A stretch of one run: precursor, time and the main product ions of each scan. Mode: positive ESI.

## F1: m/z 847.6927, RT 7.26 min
184.0727 1.00
760.5881 0.62
789.6099 0.18
746.6027 0.09
836.5994 0.08
835.5883 0.08
830.6609 0.08
774.5954 0.08
706.5970 0.05
668.6159 0.05
789.6398 0.05
834.5971 0.04
650.6163 0.04
125.0021 0.04
844.9666 0.04
759.6287 0.03
788.5226 0.03
185.0743 0.03
788.5915 0.03
675.5376 0.03
664.5334 0.03
602.5228 0.03
685.6478 0.02
668.6579 0.02

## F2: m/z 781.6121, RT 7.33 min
781.6145 1.00
722.5458 0.20
598.5518 0.12
640.5727 0.05
389.2982 0.01
388.2898 0.01
598.4951 0.01
722.4832 0.01
184.0721 0.01
581.5415 0.01
390.2966 0.01

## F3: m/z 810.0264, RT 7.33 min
184.0738 1.00
626.5286 0.14
807.6340 0.12
750.5044 0.08
604.5330 0.07
722.5590 0.07
750.5281 0.06
625.5446 0.06
751.5338 0.04
185.0754 0.03
759.6296 0.03
750.5653 0.03
146.9819 0.03
124.9998 0.03
86.1031 0.03
625.5193 0.03
808.0252 0.03
807.0187 0.03
788.6047 0.02
581.5582 0.02

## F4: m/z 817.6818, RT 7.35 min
759.6323 1.00
817.6743 0.76
184.0733 0.29
758.5134 0.10

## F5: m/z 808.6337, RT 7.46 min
790.6541 1.00
628.6010 0.48
749.5630 0.32
749.5093 0.21
184.0735 0.20
625.5684 0.19
625.5172 0.16
264.2687 0.15
610.5922 0.13
262.2528 0.09
646.6113 0.07
603.5334 0.04
624.5703 0.03
612.6063 0.02
788.6135 0.02

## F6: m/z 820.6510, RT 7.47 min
762.5985 1.00
184.0730 0.18

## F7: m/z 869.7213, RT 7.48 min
811.6659 1.00
184.0728 0.16
869.7172 0.13
811.5953 0.08
786.5936 0.03

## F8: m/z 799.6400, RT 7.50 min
799.6340 1.00
788.6147 0.23
184.0732 0.18
751.5228 0.03
185.0764 0.03
789.6196 0.02
627.5303 0.02
786.6003 0.02
764.6050 0.01
186.0774 0.01
787.5991 0.01
785.5893 0.01
790.6155 0.01
658.5771 0.01
784.5813 0.01
763.6095 0.01
765.6060 0.01
605.5486 0.01

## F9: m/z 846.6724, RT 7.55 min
788.6152 1.00
184.0735 0.12
661.6118 0.03

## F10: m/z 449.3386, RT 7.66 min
449.3407 1.00
59.0642 0.59
419.3130 0.27
250.2508 0.05
350.3427 0.03
419.8144 0.02
366.1701 0.02
366.2025 0.02
410.3039 0.02
59.0848 0.02
162.9465 0.01
179.1756 0.01

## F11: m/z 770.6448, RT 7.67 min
752.6396 1.00
184.0732 0.70
590.5876 0.48
236.2374 0.18
629.5456 0.17
572.5775 0.11
608.6003 0.08
250.2524 0.07
711.5202 0.04
560.5764 0.04
735.6165 0.03
254.2472 0.03

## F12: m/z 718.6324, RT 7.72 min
718.6299 1.00
184.0727 0.61
100.1128 0.24
603.5337 0.14
577.5211 0.04
658.4796 0.03
577.5529 0.02
185.0810 0.02
601.5805 0.02
124.9962 0.02

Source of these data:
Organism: Homo sapiens
Sample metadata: clinical group: Sudden Infant Death Syndrome; method: positive mode; material: postmortem serum
Data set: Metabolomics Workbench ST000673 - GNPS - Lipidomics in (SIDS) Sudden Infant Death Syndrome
